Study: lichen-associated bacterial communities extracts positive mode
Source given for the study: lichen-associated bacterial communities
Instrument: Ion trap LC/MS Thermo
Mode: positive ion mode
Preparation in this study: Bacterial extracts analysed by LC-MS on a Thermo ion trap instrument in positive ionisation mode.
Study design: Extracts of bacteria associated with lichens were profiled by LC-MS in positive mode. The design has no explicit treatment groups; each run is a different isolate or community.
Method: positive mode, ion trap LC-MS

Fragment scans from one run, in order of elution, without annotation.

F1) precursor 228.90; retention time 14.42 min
85.97 | 0.13; 110.96 | 0.10; 128.81 | 0.78; 140.76 | 0.22; 146.16 | 0.20; 146.82 | 0.68; 192.57 | 0.26; 199.96 | 0.09; 210.07 | 0.20; 210.93 | 1.00

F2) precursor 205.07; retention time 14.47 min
120.05 | 0.48; 132.03 | 0.14; 147.98 | 0.05; 159.87 | 0.08; 176.86 | 1.00; 186.63 | 0.04

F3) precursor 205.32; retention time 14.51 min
120.05 | 0.45; 130.82 | 0.07; 132.05 | 0.07; 159.88 | 0.16; 176.94 | 1.00; 177.93 | 0.10

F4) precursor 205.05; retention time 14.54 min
120.04 | 0.50; 132.11 | 0.09; 147.95 | 0.06; 159.89 | 0.10; 176.87 | 1.00

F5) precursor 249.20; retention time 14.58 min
155.14 | 0.08; 172.50 | 0.08; 174.96 | 0.17; 188.88 | 0.07; 194.32 | 0.07; 202.98 | 0.13; 206.95 | 0.10; 213.16 | 0.08; 220.83 | 0.10; 230.96 | 1.00

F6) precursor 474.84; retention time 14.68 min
240.31 | 0.13; 249.00 | 0.14; 289.47 | 0.26; 296.91 | 0.20; 429.29 | 0.17; 445.49 | 0.20; 447.01 | 0.23; 461.63 | 0.18; 472.92 | 1.00; 475.00 | 0.49

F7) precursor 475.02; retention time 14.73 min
248.95 | 1.00; 289.85 | 0.21; 300.59 | 0.36; 379.10 | 0.15; 384.12 | 0.11; 455.92 | 0.19; 457.27 | 0.16; 461.78 | 0.14; 473.02 | 0.59; 474.87 | 0.99

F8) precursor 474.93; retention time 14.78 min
208.41 | 0.11; 248.89 | 0.86; 263.49 | 0.10; 288.63 | 0.18; 289.64 | 0.69; 418.74 | 0.09; 439.20 | 0.17; 456.81 | 0.13; 472.95 | 0.29; 475.22 | 1.00

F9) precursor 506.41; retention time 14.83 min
298.69 | 0.17; 340.90 | 0.14; 407.86 | 0.10; 460.14 | 0.18; 463.13 | 0.79; 464.12 | 0.18; 477.50 | 0.10; 478.23 | 0.16; 489.15 | 1.00; 503.56 | 0.20

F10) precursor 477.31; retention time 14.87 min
181.14 | 0.08; 268.91 | 0.27; 336.15 | 0.09; 353.97 | 0.10; 382.72 | 0.08; 431.42 | 0.14; 432.26 | 0.28; 449.06 | 0.29; 459.12 | 0.51; 477.13 | 1.00

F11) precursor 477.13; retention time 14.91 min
268.98 | 0.37; 313.82 | 0.09; 336.36 | 0.12; 387.98 | 0.09; 432.11 | 0.10; 449.28 | 0.30; 450.38 | 0.09; 459.34 | 0.22; 460.19 | 0.13; 477.16 | 1.00

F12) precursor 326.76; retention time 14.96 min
135.96 | 0.09; 221.08 | 0.06; 283.08 | 0.05; 297.79 | 0.08; 298.92 | 1.00; 300.12 | 0.08; 300.77 | 0.07; 316.18 | 0.14; 321.87 | 0.25; 326.43 | 0.26

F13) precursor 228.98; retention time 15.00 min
85.94 | 1.00; 87.02 | 0.65; 128.78 | 0.48; 146.85 | 0.81; 153.75 | 0.30; 171.93 | 0.20; 181.93 | 0.77; 200.02 | 0.91; 210.03 | 0.52; 210.98 | 0.93

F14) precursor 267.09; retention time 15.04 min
120.11 | 0.26; 213.24 | 0.22; 222.70 | 0.22; 224.72 | 0.30; 243.89 | 0.39; 248.17 | 0.42; 248.88 | 1.00; 254.78 | 0.37; 264.21 | 0.47; 266.82 | 0.84

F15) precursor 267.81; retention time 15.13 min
192.87 | 0.11; 206.90 | 0.18; 209.05 | 0.60; 215.05 | 0.16; 221.72 | 0.13; 248.78 | 1.00; 249.92 | 0.44; 251.16 | 0.13; 255.69 | 0.23; 263.90 | 0.30

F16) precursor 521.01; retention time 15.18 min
312.66 | 0.28; 328.94 | 0.25; 329.86 | 0.24; 330.59 | 1.00; 335.77 | 0.10; 492.88 | 0.10; 509.95 | 0.12; 510.71 | 0.26; 516.02 | 0.11; 521.34 | 0.19

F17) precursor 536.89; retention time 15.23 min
328.52 | 0.49; 336.62 | 0.08; 342.73 | 0.06; 343.92 | 0.15; 345.03 | 0.22; 346.25 | 1.00; 351.62 | 0.22; 368.83 | 0.09; 369.58 | 0.06; 508.23 | 0.08

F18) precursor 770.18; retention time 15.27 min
457.65 | 0.28; 580.82 | 0.47; 640.09 | 0.69; 699.84 | 0.41; 707.51 | 0.43; 710.02 | 0.26; 722.08 | 0.23; 742.39 | 0.21; 751.90 | 1.00; 769.83 | 0.50

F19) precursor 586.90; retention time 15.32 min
356.35 | 0.26; 377.57 | 0.30; 395.93 | 1.00; 411.31 | 0.30; 472.22 | 0.25; 475.76 | 0.48; 495.93 | 0.34; 540.62 | 0.23; 567.79 | 0.93; 579.70 | 0.76

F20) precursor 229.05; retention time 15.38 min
85.92 | 0.38; 86.88 | 0.30; 128.80 | 0.39; 140.83 | 0.24; 146.80 | 0.74; 181.97 | 0.19; 192.90 | 0.22; 200.08 | 0.28; 209.88 | 0.38; 210.94 | 1.00

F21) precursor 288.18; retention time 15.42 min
188.83 | 0.15; 217.09 | 0.34; 220.68 | 0.18; 228.32 | 0.34; 242.91 | 0.23; 244.48 | 0.26; 246.56 | 0.27; 260.54 | 1.00; 269.00 | 0.54; 270.95 | 0.55

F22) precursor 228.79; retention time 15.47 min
85.95 | 0.12; 87.19 | 0.07; 114.31 | 0.07; 128.81 | 0.45; 140.76 | 0.12; 146.77 | 0.44; 192.97 | 0.08; 200.06 | 0.18; 209.76 | 0.07; 210.88 | 1.00

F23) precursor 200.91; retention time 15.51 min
110.88 | 0.20; 128.77 | 1.00; 146.69 | 0.18; 164.95 | 0.05; 182.92 | 0.28

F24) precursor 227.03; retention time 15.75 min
85.99 | 0.91; 113.95 | 0.10; 135.90 | 0.24; 143.00 | 0.15; 153.02 | 0.20; 180.92 | 0.26; 183.07 | 0.12; 198.97 | 1.00; 209.02 | 0.53; 210.12 | 0.19

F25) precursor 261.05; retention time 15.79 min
85.98 | 0.19; 120.03 | 1.00; 121.10 | 0.05; 187.00 | 0.18; 214.96 | 0.93; 232.95 | 0.44; 233.98 | 0.04; 242.97 | 0.32

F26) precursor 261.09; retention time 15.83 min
86.03 | 0.18; 120.03 | 0.70; 170.21 | 0.06; 186.99 | 0.30; 214.38 | 0.11; 215.01 | 1.00; 232.94 | 0.54; 242.90 | 0.21

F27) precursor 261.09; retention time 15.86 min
85.97 | 0.16; 120.03 | 0.93; 170.14 | 0.05; 186.22 | 0.04; 186.97 | 0.21; 204.79 | 0.09; 215.00 | 1.00; 232.99 | 0.55; 242.88 | 0.23

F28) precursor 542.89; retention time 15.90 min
223.77 | 1.00; 297.96 | 0.88; 299.41 | 0.91; 300.75 | 0.66; 315.33 | 0.68; 332.35 | 0.59; 339.89 | 0.62; 497.36 | 0.43; 519.07 | 0.38; 525.18 | 0.87

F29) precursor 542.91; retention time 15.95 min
283.05 | 1.00; 312.99 | 0.29; 316.46 | 0.57; 323.70 | 0.32; 415.32 | 0.39; 498.54 | 0.36; 504.25 | 0.58; 524.83 | 0.51; 539.44 | 0.44; 540.69 | 0.35

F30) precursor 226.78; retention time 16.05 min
85.97 | 0.59; 135.95 | 0.09; 142.81 | 0.11; 152.86 | 0.08; 170.65 | 0.07; 180.91 | 0.42; 182.16 | 0.07; 198.99 | 1.00; 209.02 | 0.71; 210.08 | 0.18

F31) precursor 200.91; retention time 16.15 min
110.85 | 0.25; 128.80 | 1.00; 146.80 | 0.19; 182.32 | 0.06; 182.97 | 0.34

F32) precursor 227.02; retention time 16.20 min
85.91 | 0.51; 100.05 | 0.07; 113.97 | 0.07; 142.87 | 0.06; 169.97 | 0.07; 170.87 | 0.05; 180.97 | 0.26; 198.32 | 0.06; 199.01 | 0.56; 209.08 | 1.00

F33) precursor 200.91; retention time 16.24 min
110.94 | 0.10; 128.76 | 1.00; 146.78 | 0.15; 164.78 | 0.04; 176.59 | 0.05; 182.93 | 0.34

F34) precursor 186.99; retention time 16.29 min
159.11 | 0.72; 160.41 | 0.47; 163.32 | 0.60; 163.93 | 0.63; 169.17 | 0.98; 170.08 | 0.65; 171.88 | 0.44; 172.89 | 1.00; 181.72 | 0.84; 183.06 | 0.43

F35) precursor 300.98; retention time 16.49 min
86.06 | 0.77; 87.08 | 0.38; 123.01 | 1.00; 154.76 | 0.23; 244.82 | 0.48; 271.15 | 0.48; 282.98 | 0.86; 291.11 | 0.36; 299.00 | 0.44; 300.86 | 0.64

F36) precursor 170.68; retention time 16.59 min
69.02 | 0.31; 71.63 | 0.25; 85.99 | 0.27; 88.88 | 1.00; 92.07 | 0.32; 98.17 | 0.23; 99.83 | 0.23; 126.01 | 0.56; 142.84 | 0.36; 153.23 | 0.30

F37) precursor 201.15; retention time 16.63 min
100.86 | 0.07; 110.80 | 0.28; 128.77 | 1.00; 146.67 | 0.22; 152.90 | 0.09; 168.98 | 0.04; 173.18 | 0.04; 182.89 | 0.36

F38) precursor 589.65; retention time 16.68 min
317.07 | 0.70; 323.95 | 0.25; 477.00 | 0.46; 512.88 | 0.08; 520.04 | 0.13; 521.86 | 0.23; 531.83 | 0.25; 539.01 | 0.17; 587.49 | 0.22; 589.52 | 1.00

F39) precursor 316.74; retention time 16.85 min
234.46 | 0.06; 238.34 | 0.04; 262.06 | 0.04; 288.56 | 0.13; 293.62 | 0.11; 298.00 | 1.00; 298.89 | 0.10

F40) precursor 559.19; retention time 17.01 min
298.32 | 0.04; 315.61 | 0.05; 316.66 | 0.35; 328.70 | 0.05; 332.34 | 0.13; 334.42 | 1.00; 335.50 | 0.05; 339.80 | 0.10; 357.50 | 0.14; 443.38 | 0.07

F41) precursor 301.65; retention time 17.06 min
174.94 | 0.29; 210.69 | 0.18; 214.93 | 0.16; 242.37 | 0.16; 254.96 | 0.29; 258.68 | 0.38; 262.78 | 0.17; 278.73 | 0.22; 282.96 | 1.00; 284.22 | 0.31

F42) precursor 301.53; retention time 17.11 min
170.88 | 0.25; 243.98 | 0.25; 244.94 | 0.25; 282.52 | 0.27; 283.13 | 1.00; 284.17 | 0.54; 284.88 | 0.34; 292.06 | 0.50; 296.30 | 0.47; 299.86 | 0.22

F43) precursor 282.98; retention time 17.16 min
185.03 | 0.41; 210.93 | 0.27; 212.58 | 0.23; 214.79 | 0.27; 231.89 | 0.33; 235.94 | 0.25; 239.10 | 1.00; 254.06 | 0.65; 265.08 | 0.96; 282.91 | 0.42

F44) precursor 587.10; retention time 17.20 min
409.02 | 0.34; 422.70 | 0.32; 468.59 | 0.33; 518.66 | 0.44; 541.59 | 0.26; 558.80 | 0.36; 569.27 | 0.38; 576.42 | 1.00; 584.00 | 0.34; 587.08 | 0.36

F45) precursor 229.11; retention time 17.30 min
100.76 | 0.09; 110.69 | 0.06; 128.73 | 0.41; 140.85 | 0.15; 146.82 | 0.54; 192.94 | 0.19; 210.88 | 1.00; 228.83 | 0.06

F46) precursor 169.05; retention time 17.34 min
57.89 | 0.55; 122.84 | 0.07; 132.97 | 0.04; 169.23 | 1.00

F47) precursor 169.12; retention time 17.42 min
70.64 | 0.07; 91.59 | 0.08; 93.13 | 0.15; 150.76 | 0.05; 169.18 | 1.00

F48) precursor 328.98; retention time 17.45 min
125.00 | 0.05; 178.95 | 0.16; 191.03 | 0.48; 208.99 | 1.00; 226.90 | 0.12; 244.99 | 0.07; 292.81 | 0.10; 310.36 | 0.14; 310.97 | 0.69

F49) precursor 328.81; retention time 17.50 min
155.16 | 0.07; 178.94 | 0.06; 190.96 | 0.32; 208.85 | 0.87; 226.84 | 0.28; 244.97 | 0.06; 253.70 | 0.11; 292.69 | 0.18; 310.93 | 1.00

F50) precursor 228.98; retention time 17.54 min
82.86 | 0.06; 85.88 | 0.06; 100.96 | 0.06; 128.87 | 0.52; 140.79 | 0.19; 146.82 | 0.47; 192.38 | 0.08; 193.01 | 0.15; 200.26 | 0.05; 210.84 | 1.00

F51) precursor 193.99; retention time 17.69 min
57.79 | 0.17; 133.95 | 0.17; 135.04 | 1.00; 137.88 | 0.16; 162.07 | 0.08; 175.14 | 0.13; 175.99 | 0.16; 180.90 | 0.12; 183.68 | 0.06; 193.85 | 0.06

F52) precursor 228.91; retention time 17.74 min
99.94 | 0.06; 128.81 | 0.72; 140.86 | 0.12; 146.79 | 0.58; 154.04 | 0.05; 192.99 | 0.19; 208.40 | 0.05; 209.71 | 0.13; 210.32 | 0.21; 210.99 | 1.00

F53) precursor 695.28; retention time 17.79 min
397.30 | 0.38; 420.29 | 1.00; 493.96 | 0.43; 575.32 | 0.32; 591.74 | 0.31; 597.42 | 0.39; 667.56 | 0.72; 677.44 | 0.37; 684.36 | 0.47; 686.85 | 0.46

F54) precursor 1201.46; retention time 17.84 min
670.06 | 0.28; 713.03 | 0.81; 714.34 | 0.64; 825.41 | 0.43; 899.97 | 0.41; 979.58 | 0.28; 996.27 | 0.53; 997.51 | 0.47; 1011.51 | 0.52; 1029.22 | 1.00

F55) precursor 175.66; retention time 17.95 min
86.76 | 0.69; 92.22 | 0.77; 132.30 | 0.68; 148.12 | 0.74; 156.80 | 0.56; 157.91 | 0.76; 158.98 | 0.54; 161.11 | 0.58; 170.73 | 1.00; 176.01 | 0.83

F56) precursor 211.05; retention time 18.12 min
70.00 | 0.27; 138.08 | 0.10; 154.91 | 0.16; 165.92 | 0.05; 182.30 | 0.06; 183.02 | 1.00; 194.13 | 0.40

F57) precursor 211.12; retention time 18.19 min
70.02 | 0.17; 86.04 | 0.07; 138.04 | 0.07; 155.06 | 0.21; 166.02 | 0.11; 182.41 | 0.04; 183.06 | 1.00; 193.13 | 0.06; 194.09 | 0.21

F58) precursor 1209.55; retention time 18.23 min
741.47 | 0.36; 768.28 | 0.12; 1047.30 | 1.00; 1056.53 | 0.05; 1078.28 | 0.29; 1134.81 | 0.56; 1138.82 | 0.48; 1181.91 | 0.79

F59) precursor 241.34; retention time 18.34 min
190.77 | 0.10; 223.19 | 1.00; 224.23 | 0.08; 226.86 | 0.08

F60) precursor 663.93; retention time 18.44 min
271.22 | 0.32; 369.29 | 0.30; 459.96 | 0.63; 469.70 | 0.34; 511.26 | 0.38; 522.80 | 0.43; 528.53 | 0.27; 546.03 | 1.00; 623.87 | 0.38; 633.20 | 0.49

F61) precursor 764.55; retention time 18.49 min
586.64 | 0.57; 618.48 | 0.28; 638.94 | 1.00; 656.26 | 0.28; 702.25 | 0.42; 723.46 | 0.29; 728.75 | 0.20; 732.02 | 0.26; 735.87 | 0.30; 746.49 | 0.81

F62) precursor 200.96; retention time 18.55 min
110.84 | 0.27; 128.17 | 0.15; 128.85 | 1.00; 146.78 | 0.23; 155.12 | 0.09; 171.94 | 0.16; 173.06 | 0.05; 182.89 | 0.44; 200.88 | 0.05

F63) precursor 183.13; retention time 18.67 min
69.98 | 0.03; 80.86 | 0.04; 123.02 | 0.04; 127.03 | 0.06; 138.04 | 0.23; 142.00 | 0.04; 154.18 | 0.05; 154.98 | 0.34; 164.83 | 0.09; 183.27 | 1.00

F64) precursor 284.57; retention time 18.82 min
141.27 | 0.38; 162.17 | 0.40; 187.80 | 0.30; 222.90 | 0.31; 238.08 | 0.37; 239.08 | 0.36; 255.73 | 0.53; 256.84 | 1.00; 259.08 | 0.41; 279.40 | 0.34

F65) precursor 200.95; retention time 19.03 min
101.02 | 0.04; 110.86 | 0.17; 128.76 | 1.00; 146.74 | 0.17; 173.05 | 0.05; 182.94 | 0.25

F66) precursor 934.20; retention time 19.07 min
335.78 | 0.49; 496.19 | 0.43; 805.76 | 0.43; 806.65 | 0.43; 815.95 | 0.36; 823.10 | 0.46; 848.61 | 0.58; 887.99 | 0.44; 899.47 | 1.00; 915.92 | 0.39

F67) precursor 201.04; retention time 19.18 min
83.98 | 0.05; 110.80 | 0.33; 127.84 | 0.04; 128.72 | 1.00; 146.21 | 0.07; 146.97 | 0.12; 152.97 | 0.04; 164.00 | 0.05; 181.01 | 0.04; 182.86 | 0.39

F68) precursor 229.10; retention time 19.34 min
110.81 | 0.19; 113.87 | 0.06; 127.46 | 0.05; 128.79 | 0.64; 140.89 | 0.21; 146.78 | 0.68; 192.92 | 0.17; 210.03 | 0.32; 210.95 | 1.00; 229.04 | 0.06

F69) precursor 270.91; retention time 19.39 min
134.90 | 0.14; 213.17 | 0.19; 225.03 | 0.14; 242.78 | 0.35; 252.03 | 0.33; 253.11 | 0.14; 254.92 | 0.17; 258.15 | 0.25; 260.47 | 0.21; 270.56 | 1.00

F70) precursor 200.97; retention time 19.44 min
110.89 | 0.15; 128.74 | 1.00; 145.95 | 0.05; 146.79 | 0.25; 182.91 | 0.39

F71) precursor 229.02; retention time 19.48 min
110.93 | 0.12; 128.74 | 0.61; 146.08 | 0.20; 146.89 | 0.59; 164.72 | 0.11; 180.84 | 0.07; 182.89 | 0.11; 192.93 | 0.29; 210.07 | 0.17; 210.89 | 1.00

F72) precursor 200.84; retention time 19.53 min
110.74 | 0.14; 128.79 | 1.00; 146.82 | 0.15; 158.87 | 0.06; 176.54 | 0.08; 182.88 | 0.38

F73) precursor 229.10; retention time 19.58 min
82.89 | 0.04; 111.01 | 0.06; 112.87 | 0.12; 128.78 | 0.59; 140.85 | 0.13; 146.80 | 0.57; 192.90 | 0.15; 200.23 | 0.06; 209.79 | 0.09; 210.90 | 1.00

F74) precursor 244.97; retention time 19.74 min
131.29 | 0.21; 176.66 | 0.10; 182.70 | 0.15; 197.81 | 0.16; 227.01 | 1.00; 227.99 | 0.26; 230.04 | 0.32; 230.68 | 0.26; 238.54 | 0.14; 245.09 | 0.59

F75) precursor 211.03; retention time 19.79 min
69.92 | 0.28; 85.91 | 0.24; 126.94 | 0.09; 138.10 | 0.13; 154.85 | 0.13; 166.19 | 0.05; 182.98 | 1.00; 193.04 | 0.21; 194.10 | 0.36; 210.77 | 0.07

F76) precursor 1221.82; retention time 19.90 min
769.17 | 0.08; 777.97 | 0.22; 878.05 | 0.60; 890.30 | 0.12; 966.44 | 0.17; 969.76 | 0.07; 978.03 | 0.35; 989.98 | 0.83; 1090.06 | 1.00; 1146.08 | 0.12

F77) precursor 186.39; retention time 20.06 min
142.83 | 0.13; 158.97 | 0.08; 172.35 | 0.05; 174.38 | 0.17; 178.18 | 0.20; 179.21 | 0.13; 181.86 | 0.10; 182.57 | 0.10; 183.46 | 1.00; 186.32 | 0.15

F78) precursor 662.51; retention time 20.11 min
478.77 | 1.00; 505.48 | 0.76; 524.84 | 0.39; 525.84 | 0.94; 531.38 | 0.83; 588.65 | 0.44; 632.75 | 0.44; 633.51 | 0.39; 644.29 | 0.64; 645.14 | 0.30

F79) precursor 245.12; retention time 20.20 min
70.02 | 0.14; 120.05 | 0.69; 172.10 | 0.05; 188.96 | 0.04; 199.34 | 0.05; 200.18 | 0.06; 217.02 | 1.00; 228.04 | 0.06

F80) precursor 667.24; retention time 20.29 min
411.01 | 0.45; 447.63 | 1.00; 531.15 | 0.27; 540.51 | 0.51; 553.95 | 0.32; 593.63 | 0.40; 606.12 | 0.31; 618.32 | 0.28; 648.17 | 0.25; 663.53 | 0.39

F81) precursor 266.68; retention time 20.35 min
144.07 | 1.00; 180.85 | 0.22; 197.47 | 0.28; 208.94 | 0.29; 211.33 | 0.37; 224.95 | 0.43; 239.12 | 0.36; 248.72 | 0.75; 251.91 | 0.37; 252.72 | 0.21

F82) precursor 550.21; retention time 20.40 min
281.60 | 0.23; 314.65 | 0.30; 354.21 | 0.29; 436.57 | 0.25; 490.32 | 0.19; 511.04 | 1.00; 513.92 | 0.30; 533.47 | 0.19; 543.61 | 0.19; 550.21 | 0.99

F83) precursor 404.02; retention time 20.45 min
173.92 | 1.00; 175.02 | 0.17; 241.31 | 0.12; 267.16 | 0.25; 346.19 | 0.10; 357.17 | 0.11; 375.38 | 0.11; 385.09 | 0.21; 385.81 | 0.14; 390.53 | 0.15

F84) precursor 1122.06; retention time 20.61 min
536.82 | 0.19; 566.90 | 0.13; 655.21 | 0.11; 770.29 | 0.27; 857.82 | 0.11; 878.10 | 0.96; 879.12 | 0.15; 890.02 | 0.26; 990.07 | 1.00; 991.12 | 0.42

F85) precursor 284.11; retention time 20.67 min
130.13 | 1.00; 132.09 | 0.25; 153.02 | 0.23; 170.18 | 0.10; 239.13 | 0.05; 266.61 | 0.06

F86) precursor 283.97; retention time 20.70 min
130.11 | 1.00; 132.08 | 0.26; 153.02 | 0.18; 170.11 | 0.10; 239.01 | 0.06

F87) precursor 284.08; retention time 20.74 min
130.12 | 1.00; 132.04 | 0.26; 153.00 | 0.16; 170.01 | 0.08; 238.62 | 0.04

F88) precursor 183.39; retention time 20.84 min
85.98 | 0.11; 128.56 | 0.22; 138.12 | 0.13; 139.25 | 0.10; 141.06 | 0.11; 141.92 | 0.20; 153.66 | 0.12; 154.89 | 0.46; 159.65 | 1.00; 176.94 | 0.16

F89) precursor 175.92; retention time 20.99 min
118.06 | 0.57; 130.08 | 0.10; 157.92 | 1.00

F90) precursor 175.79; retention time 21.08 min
118.09 | 0.63; 130.17 | 0.11; 157.20 | 0.05; 157.98 | 1.00

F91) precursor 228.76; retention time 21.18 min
82.87 | 0.05; 117.97 | 0.06; 128.91 | 0.47; 140.83 | 0.13; 146.69 | 0.50; 181.87 | 0.08; 193.02 | 0.11; 200.12 | 0.05; 210.09 | 0.38; 211.01 | 1.00

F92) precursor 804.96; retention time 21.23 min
331.01 | 0.31; 566.64 | 0.62; 622.35 | 0.29; 644.17 | 0.69; 681.04 | 1.00; 685.84 | 0.32; 746.02 | 0.33; 776.41 | 0.45; 777.59 | 0.36; 784.89 | 0.47

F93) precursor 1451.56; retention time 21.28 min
1203.40 | 0.20; 1212.45 | 0.47; 1220.58 | 0.38; 1319.72 | 0.46; 1377.84 | 0.24; 1385.92 | 0.42; 1391.94 | 0.53; 1393.99 | 0.53; 1406.61 | 0.69; 1451.45 | 1.00

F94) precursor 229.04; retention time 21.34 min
100.86 | 0.10; 110.76 | 0.11; 127.85 | 0.07; 128.74 | 0.84; 140.83 | 0.21; 146.73 | 0.71; 192.83 | 0.14; 210.24 | 0.30; 210.97 | 1.00; 229.15 | 0.10

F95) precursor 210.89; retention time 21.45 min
69.96 | 0.51; 85.94 | 0.32; 110.79 | 0.05; 126.88 | 0.09; 154.89 | 0.20; 167.01 | 0.07; 169.13 | 0.09; 183.04 | 1.00; 192.90 | 0.22; 194.10 | 0.38

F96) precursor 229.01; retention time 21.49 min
110.94 | 0.06; 128.77 | 0.74; 140.88 | 0.33; 146.83 | 0.91; 161.68 | 0.06; 193.12 | 0.13; 199.02 | 0.07; 210.14 | 0.17; 210.95 | 1.00; 229.06 | 0.07

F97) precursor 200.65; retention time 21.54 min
110.93 | 0.26; 128.10 | 0.12; 128.82 | 1.00; 146.10 | 0.11; 146.78 | 0.18; 158.93 | 0.09; 176.09 | 0.10; 182.20 | 0.07; 182.86 | 0.32; 200.62 | 0.06

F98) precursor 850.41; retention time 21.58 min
589.46 | 0.16; 601.51 | 0.20; 667.89 | 1.00; 678.64 | 0.12; 716.94 | 0.15; 765.65 | 0.17; 792.05 | 0.30; 795.55 | 0.15; 821.67 | 0.17; 832.72 | 0.43

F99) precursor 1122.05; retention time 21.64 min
459.86 | 0.09; 658.13 | 0.07; 766.30 | 0.12; 767.37 | 0.09; 778.12 | 0.34; 790.11 | 0.15; 878.03 | 0.96; 890.19 | 0.20; 989.87 | 1.00; 1035.54 | 0.19

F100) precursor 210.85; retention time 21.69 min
69.89 | 0.38; 84.90 | 0.07; 85.97 | 0.29; 126.89 | 0.09; 138.13 | 0.09; 155.06 | 0.18; 182.93 | 1.00; 192.10 | 0.09; 193.08 | 0.24; 194.07 | 0.20
